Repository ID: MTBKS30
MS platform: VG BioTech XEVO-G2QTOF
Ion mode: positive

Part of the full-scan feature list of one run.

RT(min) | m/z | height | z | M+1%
1.95 | 182.984 | 2.7e2 | - | -
1.95 | 125.065 | 2.1e2 | - | -
1.95 | 154.989 | 2.0e2 | - | -
1.95 | 158.004 | 1.7e2 | - | -
1.95 | 186.956 | 2.7e2 | - | -
1.95 | 157.009 | 1.3e2 | - | -
1.96 | 199.989 | 2.0e2 | - | -
1.96 | 184.985 | 1.6e2 | - | -
1.96 | 152.052 | 1.4e2 | - | -
1.96 | 267.094 | 1.3e2 | - | -
1.96 | 169.977 | 3.2e2 | - | -
1.96 | 96.961 | 1.9e2 | - | -
1.96 | 102.033 | 1.4e2 | - | -
1.97 | 148.060 | 1.6e2 | - | -
1.97 | 171.146 | 1.4e2 | - | -
1.97 | 121.065 | 1.2e2 | - | -
1.97 | 291.083 | 2.0e2 | - | -
1.97 | 156.966 | 1.5e2 | - | -
1.97 | 138.090 | 1.2e2 | - | -
1.97 | 143.957 | 1.2e2 | - | -
1.97 | 325.139 | 3.5e2 | - | -
1.97 | 140.993 | 1.2e2 | - | -
1.98 | 110.021 | 2.1e2 | - | -
1.98 | 147.932 | 1.3e2 | - | -
1.98 | 308.195 | 1.3e2 | - | -
1.98 | 163.037 | 2.9e2 | - | -
1.98 | 606.241 | 1.8e2 | - | -
1.98 | 130.049 | 2.1e2 | - | -
1.98 | 150.051 | 1.3e2 | - | -
1.98 | 171.149 | 1.1e2 | - | -
1.99 | 113.964 | 2.2e2 | - | -
1.99 | 125.064 | 2.2e2 | - | -
1.99 | 182.960 | 1.5e2 | - | -
1.99 | 111.011 | 1.2e2 | - | -
1.99 | 605.238 | 2.8e2 | - | -
2.00 | 151.035 | 1.9e2 | - | -
2.00 | 171.993 | 2.7e2 | - | -
2.00 | 112.017 | 1.2e2 | - | -
2.01 | 182.986 | 2.9e2 | - | -
2.01 | 221.088 | 2.3e2 | - | -
2.01 | 249.122 | 1.7e2 | - | -
2.01 | 203.082 | 3.0e2 | - | -
2.01 | 163.040 | 2.7e2 | - | -
2.01 | 159.965 | 1.4e2 | - | -
2.01 | 163.088 | 2.8e2 | - | -
2.01 | 96.960 | 1.4e2 | - | -
2.01 | 175.085 | 1.3e2 | - | -
2.02 | 150.055 | 1.4e2 | - | -
2.02 | 153.128 | 1.2e2 | - | -
2.02 | 307.083 | 2.4e2 | - | -
2.02 | 163.036 | 2.0e2 | - | -
2.02 | 163.084 | 1.3e2 | - | -
2.03 | 186.954 | 3.4e2 | - | -
2.03 | 308.094 | 2.8e2 | - | -
2.03 | 209.089 | 1.4e2 | - | -
2.03 | 114.971 | 1.2e2 | - | -
2.03 | 371.145 | 1.7e2 | - | -
2.03 | 152.078 | 1.6e2 | - | -
2.03 | 132.101 | 1.2e2 | - | -
2.04 | 147.930 | 1.3e2 | - | -
2.04 | 168.102 | 2.9e2 | - | -
2.04 | 113.962 | 2.0e2 | - | -
2.04 | 127.039 | 1.9e2 | - | -
2.05 | 306.101 | 2.6e2 | - | -
2.05 | 184.982 | 1.5e2 | - | -
2.05 | 112.017 | 1.4e2 | - | -
2.05 | 209.096 | 1.2e2 | - | -
2.05 | 111.020 | 2.7e2 | - | -
2.06 | 303.081 | 1.6e2 | - | -
2.06 | 308.089 | 3.5e2 | - | -
2.06 | 171.995 | 2.7e2 | - | -
2.06 | 199.987 | 2.2e2 | - | -
2.06 | 169.973 | 2.0e2 | - | -
2.06 | 156.101 | 1.4e2 | - | -
2.07 | 158.003 | 2.1e2 | - | -
2.07 | 120.078 | 1.8e2 | - | -
2.07 | 111.017 | 1.7e2 | - | -
2.07 | 154.989 | 1.9e2 | - | -
2.07 | 210.075 | 1.4e2 | - | -
2.08 | 251.143 | 2.4e2 | - | -
2.08 | 151.070 | 1.4e2 | - | -
2.11 | 113.963 | 2.0e2 | - | -
2.11 | 147.028 | 1.3e2 | - | -
2.11 | 141.954 | 3.2e2 | - | -
2.11 | 271.082 | 2.4e2 | - | -
2.11 | 98.984 | 2.0e2 | - | -
2.11 | 308.095 | 1.5e2 | - | -
2.11 | 292.050 | 1.2e2 | - | -
2.12 | 286.140 | 2.0e2 | - | -
2.13 | 88.112 | 3.5e2 | 1 | 13
2.13 | 148.059 | 1.5e2 | - | -
2.13 | 460.216 | 2.6e2 | - | -
2.14 | 111.983 | 1.2e2 | - | -
2.15 | 411.072 | 3.1e2 | - | -
2.15 | 147.931 | 1.6e2 | - | -
2.15 | 356.111 | 1.2e2 | - | -
2.16 | 181.064 | 2.7e2 | - | -
2.16 | 253.160 | 1.5e2 | - | -
2.16 | 139.003 | 1.5e2 | - | -
2.16 | 411.064 | 3.1e2 | - | -
2.17 | 467.048 | 2.6e2 | - | -
2.17 | 113.963 | 1.8e2 | - | -
2.17 | 321.101 | 1.7e2 | - | -
2.17 | 130.049 | 1.6e2 | - | -
2.17 | 129.015 | 1.5e2 | - | -
2.17 | 171.993 | 2.2e2 | - | -
2.17 | 308.090 | 2.0e2 | - | -
2.17 | 111.022 | 1.8e2 | - | -
2.17 | 606.226 | 1.5e2 | - | -
2.18 | 110.019 | 2.0e2 | - | -
2.19 | 139.038 | 2.3e2 | - | -
2.19 | 184.983 | 1.5e2 | - | -
2.20 | 156.965 | 2.1e2 | - | -
2.20 | 193.071 | 1.4e2 | - | -
2.21 | 125.066 | 1.3e2 | - | -
2.21 | 394.044 | 1.3e2 | - | -
2.22 | 169.977 | 3.5e2 | - | -
2.22 | 123.044 | 2.1e2 | - | -
2.22 | 186.954 | 3.6e2 | - | -
2.22 | 138.054 | 2.4e2 | - | -
2.22 | 250.127 | 2.0e2 | - | -
2.22 | 110.018 | 1.8e2 | - | -
2.23 | 130.053 | 1.2e2 | - | -
2.27 | 182.984 | 3.2e2 | - | -
2.27 | 605.240 | 3.0e2 | - | -
2.27 | 209.093 | 2.0e2 | - | -
2.27 | 107.047 | 1.9e2 | - | -
2.28 | 112.017 | 1.5e2 | - | -
2.28 | 148.058 | 1.2e2 | - | -
2.29 | 190.084 | 2.0e2 | - | -
2.30 | 237.089 | 2.0e2 | - | -
2.30 | 89.504 | 1.2e2 | - | -
2.30 | 147.930 | 1.2e2 | - | -
2.31 | 111.020 | 2.8e2 | - | -
2.31 | 171.147 | 2.2e2 | - | -
2.31 | 135.067 | 1.7e2 | - | -
2.32 | 141.962 | 3.1e2 | - | -
2.32 | 158.079 | 1.2e2 | - | -
2.33 | 202.949 | 2.9e2 | - | -
2.33 | 129.018 | 2.6e2 | - | -
2.33 | 199.984 | 2.3e2 | - | -
2.33 | 113.061 | 1.3e2 | - | -
2.33 | 129.016 | 1.6e2 | - | -
2.35 | 188.038 | 2.6e2 | - | -
2.35 | 130.050 | 1.5e2 | - | -
2.35 | 195.124 | 1.3e2 | - | -
2.35 | 126.035 | 1.3e2 | - | -
2.35 | 147.030 | 1.1e2 | - | -
2.36 | 483.198 | 2.1e2 | - | -
2.36 | 171.993 | 2.7e2 | - | -
2.36 | 130.047 | 1.5e2 | - | -
2.36 | 89.507 | 1.3e2 | - | -
2.36 | 200.094 | 1.2e2 | - | -
2.37 | 159.961 | 1.1e2 | - | -
2.37 | 113.059 | 1.8e2 | - | -
2.37 | 184.987 | 1.5e2 | - | -
2.37 | 418.165 | 1.4e2 | - | -
2.38 | 606.232 | 1.5e2 | - | -
2.38 | 199.989 | 2.9e2 | - | -
2.38 | 182.983 | 2.3e2 | - | -
2.38 | 158.004 | 1.9e2 | - | -
2.41 | 154.993 | 1.8e2 | - | -
2.41 | 419.120 | 1.6e2 | - | -
2.41 | 129.019 | 1.3e2 | - | -
2.41 | 148.060 | 1.3e2 | - | -
2.41 | 265.109 | 1.1e2 | - | -
2.42 | 157.133 | 1.8e2 | - | -
2.42 | 147.931 | 1.3e2 | - | -
2.43 | 308.091 | 2.0e2 | - | -
2.44 | 169.976 | 3.6e2 | - | -
2.44 | 355.106 | 1.5e2 | - | -
2.46 | 171.995 | 2.3e2 | - | -
2.46 | 373.111 | 1.5e2 | - | -
2.46 | 182.987 | 2.5e2 | - | -
2.47 | 606.246 | 3.4e2 | 1 | 22
2.47 | 186.963 | 1.6e2 | - | -
2.47 | 193.069 | 1.3e2 | - | -
2.47 | 89.504 | 1.2e2 | - | -
2.48 | 220.113 | 1.7e2 | - | -
2.48 | 355.099 | 1.7e2 | - | -
2.48 | 130.050 | 1.5e2 | - | -
2.50 | 154.992 | 2.0e2 | - | -
2.50 | 113.963 | 1.8e2 | - | -
2.50 | 182.980 | 2.1e2 | - | -
2.51 | 218.112 | 1.4e2 | - | -
2.53 | 182.985 | 2.8e2 | - | -
2.53 | 112.016 | 2.6e2 | - | -
2.53 | 261.086 | 1.6e2 | - | -
2.53 | 184.985 | 1.6e2 | - | -
2.53 | 153.091 | 1.3e2 | - | -
2.55 | 484.199 | 2.8e2 | - | -
2.55 | 169.085 | 1.2e2 | - | -
2.56 | 954.347 | 1.7e2 | - | -
2.56 | 792.286 | 1.7e2 | - | -
2.56 | 153.052 | 1.7e2 | - | -
2.56 | 984.385 | 2.5e2 | - | -
2.56 | 207.059 | 1.5e2 | - | -
2.56 | 484.209 | 1.2e2 | - | -
2.56 | 195.067 | 1.1e2 | - | -
2.57 | 168.064 | 1.9e2 | - | -
